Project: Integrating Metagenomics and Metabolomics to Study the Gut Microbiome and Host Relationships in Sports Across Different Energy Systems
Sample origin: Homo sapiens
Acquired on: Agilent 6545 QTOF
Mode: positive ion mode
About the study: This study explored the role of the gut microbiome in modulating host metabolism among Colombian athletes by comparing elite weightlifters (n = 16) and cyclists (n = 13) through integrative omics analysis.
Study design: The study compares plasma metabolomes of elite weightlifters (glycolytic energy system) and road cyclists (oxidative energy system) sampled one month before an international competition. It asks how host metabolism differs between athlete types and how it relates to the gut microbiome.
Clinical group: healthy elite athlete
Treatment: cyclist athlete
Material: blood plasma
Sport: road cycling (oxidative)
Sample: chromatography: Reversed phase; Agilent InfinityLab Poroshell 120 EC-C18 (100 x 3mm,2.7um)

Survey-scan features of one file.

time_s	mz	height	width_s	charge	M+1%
452	512.268	6.4e3	4	1	31
452	948.511	5.5e3	13	-	-
452	737.957	4.8e3	11	-	-
452	804.936	3.9e3	8	-	-
452	830.325	3.2e3	10	-	-
452	804.810	3.0e3	11	2	61
452	919.640	2.5e3	8	-	-
452	919.927	2.5e3	14	-	-
452	163.075	2.5e3	4	-	-
452	664.166	2.3e3	16	-	-
452	223.096	2.1e3	4	-	-
452	919.494	1.9e3	10	1	43
452	829.322	1.8e3	11	-	-
452	664.264	1.7e3	13	-	-
453	737.623	8.0e3	14	-	-
453	948.368	7.1e3	10	-	-
453	829.448	5.6e3	9	1	27
453	830.200	4.3e3	10	-	-
453	919.780	3.8e3	10	-	-
453	257.227	3.7e3	4	-	-
453	663.861	3.5e3	6	-	-
453	715.612	3.3e3	5	-	-
453	805.063	2.6e3	8	-	-
453	664.160	2.6e3	6	-	-
453	70.942	2.2e3	9	-	-
453	1072.743	1.8e3	9	2	74
453	947.654	1.7e3	6	-	-
453	829.753	1.5e3	12	-	-
453	715.500	1.3e3	7	-	-
453	737.785	1.3e3	12	2	107
454	737.512	7.4e3	9	3	89
454	948.654	3.5e3	13	-	-
454	639.188	3.2e3	4	-	-
454	663.963	2.8e3	9	-	-
454	920.068	2.5e3	9	-	-
454	641.190	2.2e3	3	-	-
454	287.139	1.6e3	4	-	-
454	804.685	1.6e3	10	2	150
454	715.945	1.6e3	8	-	-
454	948.280	1.3e3	7	-	-
455	584.262	9.3e3	4	-	-
455	583.254	6.6e3	4	-	-
455	607.252	4.9e3	4	1	55
455	947.796	4.4e3	11	1	44
455	737.400	4.2e3	11	3	169
455	638.182	3.9e3	4	-	-
455	637.175	3.5e3	4	-	-
455	664.061	2.5e3	13	-	-
455	930.272	1.8e3	4	-	-
455	675.168	1.8e3	4	1	51
455	1073.076	1.5e3	14	-	-
455	829.903	1.3e3	15	-	-
455	830.026	1.3e3	11	-	-
457	663.759	1.5e3	10	-	-
457	920.357	1.5e3	11	-	-
458	67.998	1.7e3	6	-	-
459	209.118	6.4e3	4	-	-
459	251.128	3.1e3	4	-	-
460	414.301	2.5e3	5	-	-
460	432.310	1.5e3	5	-	-
461	412.285	3.8e3	4	1	30
461	466.316	3.0e3	3	-	-
461	430.295	2.6e3	5	1	33
461	210.185	2.2e3	6	-	-
461	448.307	1.5e3	5	-	-
461	102.013	1.3e3	23	-	-
462	266.248	1.9e3	4	-	-
463	207.175	2.5e3	49	-	-
463	97.953	1.4e3	9	-	-
467	328.249	8.6e3	6	1	19
468	149.023	3.9e3	5	-	-
468	177.128	3.3e3	5	-	-
468	121.028	1.3e3	6	-	-
471	257.176	2.8e3	4	-	-
471	617.261	1.5e3	6	-	-
472	198.186	5.1e3	5	1	24
472	233.190	3.9e3	4	-	-
472	275.201	3.1e3	5	-	-
472	234.193	1.5e3	5	-	-
473	360.276	3.0e3	5	-	-
474	249.222	2.5e3	11	-	-
474	97.008	1.4e3	12	-	-
478	281.052	3.9e3	4	-	-
479	334.123	3.7e3	4	1	22
479	318.079	3.0e3	4	-	-
479	295.063	2.5e3	5	-	-
479	261.081	1.5e3	3	-	-
480	107.049	7.7e3	5	1	8
480	109.101	3.3e3	11	-	-
480	98.984	2.5e3	9	-	-
480	147.080	1.6e3	7	-	-
481	205.122	2.1e3	5	-	-
481	384.275	1.9e3	5	-	-
481	193.159	1.3e3	10	-	-
482	223.133	6.1e3	5	-	-
483	228.197	2.1e3	9	-	-
483	175.148	1.4e3	14	-	-
484	123.117	1.6e3	5	-	-
485	95.086	2.3e3	9	-	-
485	211.170	1.4e3	14	-	-
